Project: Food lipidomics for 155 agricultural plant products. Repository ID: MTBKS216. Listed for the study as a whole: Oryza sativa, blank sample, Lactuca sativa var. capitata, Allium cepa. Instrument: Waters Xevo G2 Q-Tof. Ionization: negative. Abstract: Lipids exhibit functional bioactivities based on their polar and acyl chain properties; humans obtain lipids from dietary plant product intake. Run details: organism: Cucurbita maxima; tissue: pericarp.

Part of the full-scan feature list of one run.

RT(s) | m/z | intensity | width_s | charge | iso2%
3 | 669.4629 | 2.0e2 | 3 | - | -
3 | 195.8133 | 1.8e2 | 2 | - | -
4 | 318.7176 | 1.9e2 | 2 | - | -
4 | 187.8603 | 5.1e2 | 2 | - | -
4 | 206.9737 | 3.8e2 | 4 | - | -
4 | 143.8643 | 3.0e2 | 3 | - | -
5 | 164.8376 | 2.6e2 | 5 | - | -
5 | 148.0502 | 3.0e2 | 3 | - | -
5 | 184.9531 | 2.6e2 | 2 | - | -
5 | 252.9972 | 2.7e2 | 3 | - | -
5 | 134.9870 | 2.2e2 | 1 | - | -
5 | 144.8827 | 2.2e2 | 3 | - | -
6 | 341.0492 | 3.7e2 | 2 | - | -
6 | 187.8643 | 5.3e2 | 2 | - | -
6 | 322.7138 | 2.6e2 | 2 | - | -
6 | 219.8416 | 4.4e2 | 2 | - | -
6 | 276.7411 | 2.5e2 | 1 | - | -
6 | 166.9096 | 2.2e2 | 3 | - | -
6 | 295.0383 | 2.1e2 | 1 | - | -
6 | 214.8851 | 2.2e2 | 4 | - | -
7 | 160.8414 | 7.1e2 | 4 | - | -
7 | 142.8825 | 2.7e2 | 2 | - | -
7 | 102.9481 | 2.4e2 | 3 | - | -
7 | 256.9625 | 2.1e2 | 3 | - | -
7 | 178.9735 | 7.2e2 | 3 | - | -
7 | 320.7207 | 2.1e2 | 2 | - | -
7 | 137.0102 | 3.3e2 | 2 | - | -
7 | 146.9405 | 2.3e2 | 5 | - | -
7 | 182.9587 | 2.3e2 | 3 | - | -
8 | 136.8597 | 2.4e2 | 3 | - | -
8 | 141.8687 | 5.4e2 | 3 | - | -
8 | 669.4498 | 3.4e2 | 2 | - | -
8 | 168.8904 | 2.8e2 | 3 | - | -
9 | 256.9575 | 3.2e2 | 1 | - | -
9 | 320.7222 | 4.0e2 | 3 | - | -
9 | 182.8355 | 4.6e2 | 2 | - | -
9 | 252.9950 | 3.2e2 | 2 | - | -
9 | 187.8617 | 6.1e2 | 6 | - | -
9 | 299.0064 | 2.3e2 | 2 | - | -
10 | 180.9227 | 5.6e2 | 3 | - | -
10 | 228.9812 | 2.1e2 | 3 | - | -
10 | 189.8577 | 5.4e2 | 2 | - | -
10 | 276.7405 | 3.6e2 | 2 | - | -
10 | 182.9506 | 2.7e2 | 2 | - | -
11 | 182.9238 | 6.2e2 | 2 | - | -
11 | 191.8553 | 3.5e2 | 2 | - | -
11 | 219.8519 | 3.4e2 | 2 | - | -
11 | 137.0106 | 3.2e2 | 3 | - | -
11 | 136.8635 | 2.7e2 | 4 | - | -
11 | 432.6316 | 2.2e2 | 3 | - | -
11 | 134.8632 | 5.5e2 | 2 | - | -
12 | 160.8450 | 6.4e2 | 5 | - | -
12 | 164.8387 | 2.0e2 | 3 | - | -
12 | 168.8873 | 3.4e2 | 3 | - | -
12 | 318.7230 | 2.1e2 | 3 | - | -
12 | 141.8690 | 3.0e2 | 1 | - | -
12 | 341.0552 | 3.1e2 | 3 | - | -
13 | 143.8673 | 2.7e2 | 2 | - | -
13 | 221.8456 | 2.2e2 | 2 | - | -
13 | 215.0326 | 5.5e2 | 5 | - | -
14 | 723.2439 | 6.3e2 | 5 | - | -
15 | 144.8831 | 2.4e2 | 7 | - | -
16 | 119.0356 | 7.4e2 | 7 | - | -
16 | 739.2100 | 7.4e2 | 6 | - | -
16 | 111.0095 | 5.0e2 | 6 | - | -
18 | 434.2176 | 5.9e2 | 5 | - | -
18 | 159.0332 | 2.3e2 | 7 | - | -
18 | 437.1307 | 1.9e2 | 8 | - | -
20 | 451.1387 | 4.2e2 | 3 | - | -
20 | 144.8794 | 3.4e2 | 8 | - | -
20 | 713.0618 | 2.1e2 | 2 | - | -
21 | 377.0917 | 5.8e2 | 8 | - | -
21 | 162.8378 | 4.3e2 | 2 | - | -
21 | 136.8607 | 4.4e2 | 2 | - | -
21 | 415.1963 | 3.4e2 | 4 | - | -
21 | 686.1532 | 4.9e2 | 1 | - | -
21 | 278.7385 | 2.2e2 | 1 | - | -
21 | 182.8398 | 2.0e2 | 3 | - | -
22 | 174.9578 | 3.9e2 | 1 | - | -
22 | 141.8695 | 2.8e2 | 2 | - | -
22 | 178.9753 | 2.1e2 | 2 | - | -
22 | 160.8452 | 6.7e2 | 2 | - | -
23 | 322.7100 | 5.2e2 | 2 | - | -
23 | 219.8465 | 3.4e2 | 1 | - | -
23 | 206.9709 | 4.5e2 | 2 | - | -
23 | 187.8618 | 3.6e2 | 3 | - | -
23 | 184.9230 | 3.7e2 | 2 | - | -
23 | 203.9390 | 2.1e2 | 2 | - | -
24 | 230.7703 | 3.8e2 | 4 | - | -
24 | 280.8172 | 2.1e2 | 2 | - | -
24 | 102.9511 | 6.5e2 | 2 | - | -
24 | 278.7378 | 3.5e2 | 4 | - | -
24 | 324.7058 | 3.1e2 | 1 | - | -
24 | 180.9017 | 3.7e2 | 2 | - | -
24 | 123.9014 | 2.9e2 | 2 | - | -
24 | 276.7385 | 2.6e2 | 2 | - | -
24 | 212.8925 | 2.3e2 | 2 | - | -
24 | 190.9232 | 5.9e2 | 2 | - | -
24 | 136.9129 | 3.0e2 | 2 | - | -
24 | 134.9904 | 2.7e2 | 3 | - | -
24 | 224.9123 | 2.6e2 | 1 | - | -
24 | 212.8971 | 2.4e2 | 3 | - | -
25 | 137.0092 | 3.3e2 | 2 | - | -
25 | 336.8552 | 2.6e2 | 1 | - | -
25 | 197.8879 | 2.1e2 | 3 | - | -
25 | 178.9797 | 6.6e2 | 2 | - | -
25 | 228.9815 | 4.6e2 | 2 | - | -
25 | 320.7204 | 5.1e2 | 2 | - | -
25 | 136.8647 | 4.9e2 | 6 | - | -
25 | 213.1491 | 4.0e2 | 1 | - | -
26 | 299.0101 | 2.4e2 | 1 | - | -
26 | 102.9472 | 3.0e2 | 1 | - | -
26 | 329.2257 | 2.7e2 | 1 | - | -
26 | 256.9580 | 2.7e2 | 4 | - | -
27 | 221.8374 | 2.7e2 | 2 | - | -
27 | 144.8832 | 2.1e2 | 3 | - | -
28 | 206.9778 | 3.4e2 | 2 | - | -
28 | 322.7164 | 3.1e2 | 6 | - | -
28 | 141.8680 | 2.7e2 | 2 | - | -
28 | 320.7183 | 2.6e2 | 1 | - | -
28 | 162.8396 | 5.2e2 | 3 | - | -
29 | 160.8424 | 6.5e2 | 6 | - | -
29 | 141.8737 | 3.3e2 | 2 | - | -
29 | 137.0070 | 4.8e2 | 2 | - | -
29 | 252.9960 | 3.7e2 | 2 | - | -
29 | 144.8780 | 2.8e2 | 2 | - | -
29 | 303.9348 | 2.3e2 | 2 | - | -
29 | 180.9231 | 6.2e2 | 2 | - | -
29 | 213.1471 | 4.5e2 | 3 | - | -
29 | 142.8815 | 2.8e2 | 3 | - | -
30 | 278.7388 | 2.0e2 | 3 | - | -
30 | 210.9475 | 7.5e2 | 2 | - | -
30 | 213.1519 | 3.6e2 | 2 | - | -
30 | 136.8615 | 4.1e2 | 2 | - | -
31 | 187.8622 | 5.5e2 | 6 | - | -
31 | 106.0413 | 3.9e2 | 2 | - | -
31 | 206.9709 | 3.8e2 | 3 | - | -
31 | 141.8675 | 5.3e2 | 9 | - | -
31 | 219.8481 | 4.2e2 | 2 | - | -
32 | 109.0431 | 4.7e2 | 3 | - | -
32 | 166.9110 | 4.2e2 | 2 | - | -
32 | 324.7146 | 2.0e2 | 2 | - | -
33 | 252.9914 | 2.0e2 | 1 | - | -
33 | 144.8830 | 3.5e2 | 4 | - | -
33 | 206.9770 | 3.0e2 | 2 | - | -
34 | 134.8657 | 7.1e2 | 3 | - | -
34 | 322.7162 | 2.4e2 | 2 | - | -
34 | 195.8116 | 2.0e2 | 2 | - | -
35 | 180.9222 | 6.4e2 | 3 | - | -
35 | 187.8644 | 3.5e2 | 1 | - | -
35 | 189.8589 | 5.4e2 | 4 | - | -
35 | 174.9596 | 3.6e2 | 2 | - | -
35 | 278.7419 | 3.0e2 | 2 | - | -
35 | 219.8458 | 4.0e2 | 7 | - | -
35 | 315.0519 | 2.3e2 | 1 | - | -
35 | 184.9543 | 2.1e2 | 2 | - | -
36 | 143.8646 | 2.6e2 | 4 | - | -
36 | 144.8864 | 1.9e2 | 2 | - | -
36 | 276.7460 | 1.8e2 | 2 | - | -
36 | 109.0399 | 6.8e2 | 2 | - | -
37 | 182.8381 | 1.9e2 | 2 | - | -
37 | 136.8596 | 2.8e2 | 2 | - | -
37 | 146.9358 | 2.6e2 | 2 | - | -
37 | 232.7633 | 1.8e2 | 3 | - | -
37 | 341.0536 | 4.9e2 | 1 | - | -
37 | 168.8867 | 3.1e2 | 3 | - | -
37 | 195.8155 | 2.0e2 | 2 | - | -
37 | 141.8718 | 5.2e2 | 2 | - | -
37 | 123.0594 | 2.0e2 | 2 | - | -
38 | 160.8436 | 7.1e2 | 2 | - | -
38 | 182.9220 | 6.9e2 | 10 | - | -
38 | 178.9790 | 4.6e2 | 2 | - | -
38 | 322.7139 | 3.8e2 | 5 | - | -
38 | 206.9755 | 6.3e2 | 3 | - | -
38 | 256.9559 | 2.8e2 | 2 | - | -
38 | 166.9060 | 2.5e2 | 1 | - | -
38 | 109.0481 | 3.5e2 | 2 | - | -
38 | 505.2772 | 2.2e2 | 4 | - | -
38 | 164.8409 | 2.1e2 | 2 | - | -
38 | 102.9471 | 2.0e2 | 2 | - | -
39 | 293.1728 | 6.1e2 | 2 | - | -
39 | 669.4404 | 2.0e2 | 4 | - | -
39 | 142.8804 | 3.1e2 | 2 | - | -
39 | 197.8075 | 3.1e2 | 4 | - | -
39 | 184.9550 | 2.4e2 | 2 | - | -
39 | 236.1061 | 2.1e2 | 2 | - | -
40 | 182.9241 | 5.5e2 | 3 | - | -
40 | 206.9695 | 3.0e2 | 2 | - | -
40 | 143.8698 | 3.0e2 | 3 | - | -
41 | 141.8703 | 3.6e2 | 4 | - | -
41 | 144.8813 | 2.3e2 | 2 | - | -
41 | 168.8899 | 2.1e2 | 3 | - | -
41 | 162.8427 | 5.6e2 | 2 | - | -
41 | 182.9553 | 1.9e2 | 1 | - | -
42 | 132.8686 | 4.6e2 | 4 | - | -
42 | 320.7175 | 3.4e2 | 2 | - | -
42 | 146.9380 | 2.0e2 | 3 | - | -
42 | 206.9756 | 3.9e2 | 2 | - | -
42 | 256.9540 | 2.6e2 | 2 | - | -
42 | 221.8435 | 3.7e2 | 2 | - | -
42 | 322.7170 | 3.5e2 | 2 | - | -
42 | 168.8855 | 2.9e2 | 3 | - | -
43 | 199.8081 | 2.0e2 | 3 | - | -
43 | 132.8665 | 5.7e2 | 1 | - | -
43 | 236.1052 | 3.6e2 | 3 | - | -
43 | 137.0090 | 3.6e2 | 2 | - | -
43 | 309.2069 | 2.6e2 | 4 | - | -
43 | 214.8858 | 2.0e2 | 2 | - | -
44 | 276.7359 | 1.8e2 | 2 | - | -
45 | 168.8832 | 3.8e2 | 1 | - | -
45 | 143.8654 | 3.1e2 | 7 | - | -
46 | 132.8661 | 7.0e2 | 2 | - | -
46 | 187.8624 | 4.8e2 | 5 | - | -
46 | 136.8637 | 2.9e2 | 2 | - | -
46 | 295.0407 | 3.1e2 | 2 | - | -
46 | 197.8068 | 2.9e2 | 2 | - | -
47 | 160.8424 | 7.1e2 | 7 | - | -
47 | 142.8789 | 2.8e2 | 1 | - | -
47 | 130.0415 | 2.6e2 | 2 | - | -
47 | 106.0399 | 2.5e2 | 2 | - | -
47 | 195.8109 | 2.4e2 | 1 | - | -
47 | 234.7632 | 2.3e2 | 2 | - | -
47 | 106.0434 | 2.0e2 | 2 | - | -
47 | 141.8701 | 3.9e2 | 3 | - | -
48 | 320.7202 | 3.1e2 | 3 | - | -
48 | 221.8444 | 3.1e2 | 3 | - | -
48 | 195.8076 | 2.3e2 | 2 | - | -
48 | 219.8480 | 7.3e2 | 4 | - | -
48 | 197.8103 | 2.2e2 | 3 | - | -
48 | 134.0364 | 2.0e2 | 3 | - | -
49 | 137.0093 | 3.9e2 | 2 | - | -
49 | 146.9435 | 2.4e2 | 3 | - | -
49 | 180.8425 | 6.5e2 | 4 | - | -
49 | 255.8250 | 2.1e2 | 2 | - | -
49 | 143.8676 | 3.5e2 | 2 | - | -
49 | 691.4400 | 2.9e2 | 1 | - | -
50 | 164.8357 | 3.2e2 | 5 | - | -
50 | 178.9769 | 3.4e2 | 2 | - | -
50 | 252.9971 | 2.2e2 | 3 | - | -
51 | 206.9712 | 3.1e2 | 2 | - | -
51 | 137.0052 | 3.1e2 | 3 | - | -
51 | 291.1935 | 3.8e2 | 3 | - | -
52 | 232.7673 | 2.3e2 | 1 | - | -
52 | 141.8702 | 4.8e2 | 4 | - | -
52 | 144.8815 | 3.2e2 | 3 | - | -
52 | 146.9668 | 1.9e2 | 3 | - | -
52 | 180.9261 | 6.9e2 | 6 | - | -
53 | 187.8588 | 5.8e2 | 2 | - | -
53 | 134.8670 | 6.6e2 | 7 | - | -
53 | 253.0008 | 3.3e2 | 3 | - | -
53 | 189.8592 | 5.4e2 | 4 | - | -
53 | 142.8823 | 2.3e2 | 3 | - | -
53 | 174.9559 | 2.1e2 | 3 | - | -
54 | 132.8691 | 6.7e2 | 14 | - | -
54 | 182.9240 | 3.5e2 | 2 | - | -
54 | 669.4536 | 2.6e2 | 5 | - | -
54 | 203.9404 | 1.9e2 | 2 | - | -
54 | 143.8665 | 4.1e2 | 5 | - | -
54 | 256.9552 | 3.7e2 | 3 | - | -
54 | 142.8851 | 2.4e2 | 3 | - | -
55 | 291.1981 | 6.6e2 | 7 | - | -
55 | 219.8448 | 4.0e2 | 2 | - | -
56 | 322.7182 | 3.9e2 | 4 | - | -
56 | 102.9476 | 1.9e2 | 3 | - | -
56 | 341.0464 | 3.3e2 | 2 | - | -
56 | 295.0450 | 2.7e2 | 2 | - | -
56 | 136.8597 | 2.6e2 | 2 | - | -
56 | 164.8388 | 2.5e2 | 4 | - | -
57 | 141.8716 | 4.5e2 | 3 | - | -
57 | 669.4522 | 4.0e2 | 4 | - | -
57 | 106.0420 | 2.8e2 | 2 | - | -
58 | 137.0087 | 3.9e2 | 2 | - | -
58 | 180.9232 | 5.9e2 | 9 | - | -
58 | 221.8434 | 4.9e2 | 1 | - | -
59 | 174.9543 | 2.5e2 | 2 | - | -
59 | 195.8113 | 2.2e2 | 6 | - | -
59 | 168.8865 | 4.5e2 | 1 | - | -
59 | 256.9552 | 4.6e2 | 2 | - | -
59 | 142.8849 | 2.5e2 | 2 | - | -
59 | 295.0415 | 3.4e2 | 3 | - | -
60 | 206.9735 | 4.1e2 | 2 | - | -
60 | 134.8629 | 5.2e2 | 2 | - | -
60 | 219.8465 | 3.9e2 | 4 | - | -
60 | 146.9372 | 1.9e2 | 2 | - | -
61 | 160.8450 | 6.5e2 | 4 | - | -
61 | 137.0072 | 1.9e2 | 4 | - | -
61 | 178.9766 | 2.9e2 | 2 | - | -
61 | 189.8613 | 7.4e2 | 3 | - | -
61 | 164.8357 | 3.3e2 | 4 | - | -
61 | 205.9403 | 2.0e2 | 3 | - | -
62 | 143.8682 | 4.0e2 | 4 | - | -
62 | 322.7217 | 2.8e2 | 2 | - | -
62 | 182.9215 | 4.9e2 | 4 | - | -
62 | 363.9519 | 3.7e2 | 1 | - | -
63 | 219.8422 | 4.0e2 | 2 | - | -
63 | 136.8615 | 2.5e2 | 2 | - | -
63 | 320.7154 | 2.2e2 | 3 | - | -
64 | 174.9571 | 3.6e2 | 2 | - | -
65 | 132.8690 | 4.6e2 | 8 | - | -
65 | 136.0510 | 2.1e2 | 3 | - | -
65 | 178.9787 | 3.1e2 | 3 | - | -
66 | 182.9259 | 3.8e2 | 1 | - | -
66 | 219.8455 | 3.6e2 | 2 | - | -
66 | 252.9986 | 3.5e2 | 4 | - | -
66 | 197.8110 | 1.9e2 | 2 | - | -
66 | 106.0415 | 3.1e2 | 3 | - | -
66 | 168.8845 | 2.9e2 | 2 | - | -
67 | 669.4456 | 5.2e2 | 2 | - | -
67 | 146.9381 | 2.2e2 | 1 | - | -
67 | 189.8587 | 4.5e2 | 2 | - | -
67 | 669.4580 | 4.0e2 | 2 | - | -
67 | 143.8659 | 4.8e2 | 3 | - | -
68 | 141.8703 | 5.3e2 | 4 | - | -
68 | 206.9731 | 3.8e2 | 4 | - | -
68 | 182.9183 | 3.8e2 | 4 | - | -
68 | 162.8436 | 6.3e2 | 2 | - | -
68 | 170.8891 | 3.1e2 | 1 | - | -
68 | 253.0031 | 3.0e2 | 3 | - | -
68 | 322.7230 | 2.9e2 | 2 | - | -
68 | 182.9554 | 1.8e2 | 5 | - | -
69 | 168.8882 | 4.1e2 | 2 | - | -
69 | 164.8347 | 2.4e2 | 4 | - | -
69 | 669.4467 | 7.1e2 | 2 | - | -
69 | 166.9098 | 2.7e2 | 1 | - | -
69 | 205.9442 | 2.6e2 | 2 | - | -
69 | 219.8475 | 6.5e2 | 6 | - | -
69 | 189.8646 | 5.2e2 | 2 | - | -
69 | 219.8426 | 4.8e2 | 3 | - | -
70 | 252.9974 | 2.5e2 | 1 | - | -
70 | 197.8137 | 2.8e2 | 1 | - | -
70 | 221.8429 | 2.4e2 | 4 | - | -
70 | 137.0108 | 1.9e2 | 4 | - | -
70 | 189.8554 | 3.7e2 | 2 | - | -
70 | 341.0484 | 3.6e2 | 2 | - | -
70 | 144.8821 | 3.4e2 | 2 | - | -
70 | 143.8640 | 2.8e2 | 3 | - | -
71 | 322.7131 | 3.8e2 | 7 | - | -
71 | 322.7198 | 2.8e2 | 3 | - | -
71 | 294.2199 | 3.8e2 | 2 | - | -
71 | 134.0376 | 2.1e2 | 2 | - | -
72 | 324.7155 | 2.8e2 | 2 | - | -
72 | 143.8648 | 4.2e2 | 1 | - | -
72 | 160.8441 | 6.7e2 | 3 | - | -
72 | 136.8629 | 3.4e2 | 2 | - | -
72 | 203.9406 | 3.8e2 | 2 | - | -
72 | 148.0555 | 3.2e2 | 3 | - | -
73 | 144.8832 | 3.2e2 | 3 | - | -
73 | 189.8554 | 4.3e2 | 2 | - | -
73 | 669.4459 | 3.1e2 | 2 | - | -
74 | 320.7158 | 3.3e2 | 3 | - | -
74 | 182.9239 | 4.1e2 | 4 | - | -
74 | 184.9186 | 2.3e2 | 2 | - | -
74 | 221.8455 | 3.3e2 | 2 | - | -
75 | 206.9749 | 3.9e2 | 2 | - | -
75 | 142.8837 | 2.1e2 | 3 | - | -
75 | 721.3620 | 3.3e2 | 2 | - | -
75 | 253.0004 | 2.9e2 | 7 | - | -
75 | 106.0418 | 2.1e2 | 4 | - | -
75 | 102.9491 | 2.0e2 | 3 | - | -
75 | 671.4562 | 1.9e2 | 2 | - | -
76 | 311.1669 | 6.3e2 | 5 | - | -
76 | 320.7222 | 4.1e2 | 3 | - | -
76 | 197.8070 | 2.3e2 | 1 | - | -
76 | 162.8384 | 7.2e2 | 6 | - | -
76 | 311.1724 | 4.9e2 | 3 | - | -
76 | 322.7196 | 3.1e2 | 2 | - | -
76 | 178.9789 | 2.8e2 | 5 | - | -
76 | 256.9527 | 2.5e2 | 2 | - | -
76 | 197.8105 | 2.4e2 | 2 | - | -
76 | 221.8464 | 2.0e2 | 2 | - | -
76 | 191.8551 | 1.9e2 | 2 | - | -
77 | 189.8599 | 5.4e2 | 3 | - | -
77 | 474.2641 | 6.6e2 | 2 | - | -
77 | 143.8650 | 4.5e2 | 2 | - | -
77 | 142.8876 | 3.2e2 | 2 | - | -
77 | 144.8800 | 3.6e2 | 4 | - | -
77 | 189.8570 | 4.9e2 | 5 | - | -
77 | 295.0446 | 2.8e2 | 1 | - | -
77 | 263.8898 | 2.4e2 | 1 | - | -
78 | 475.2719 | 3.1e2 | 2 | - | -
78 | 693.4513 | 2.3e2 | 3 | - | -
78 | 180.9232 | 6.5e2 | 5 | - | -
78 | 210.9522 | 6.5e2 | 2 | - | -
79 | 136.8659 | 3.2e2 | 1 | - | -
79 | 134.8664 | 6.6e2 | 2 | - | -
79 | 474.2631 | 3.5e2 | 6 | - | -
79 | 320.7164 | 4.4e2 | 5 | - | -
79 | 195.8125 | 2.7e2 | 3 | - | -
79 | 199.8042 | 2.6e2 | 2 | - | -
80 | 320.7207 | 2.5e2 | 2 | - | -
80 | 210.9477 | 6.0e2 | 3 | - | -
80 | 144.8853 | 2.2e2 | 2 | - | -
80 | 160.8408 | 6.9e2 | 3 | - | -
80 | 182.9219 | 4.2e2 | 5 | - | -
81 | 219.8445 | 3.4e2 | 4 | - | -
81 | 562.3194 | 5.5e2 | 4 | - | -
81 | 691.4250 | 2.1e2 | 2 | - | -
82 | 194.0785 | 4.3e2 | 2 | - | -
82 | 252.9968 | 2.3e2 | 2 | - | -
82 | 136.8618 | 2.1e2 | 2 | - | -
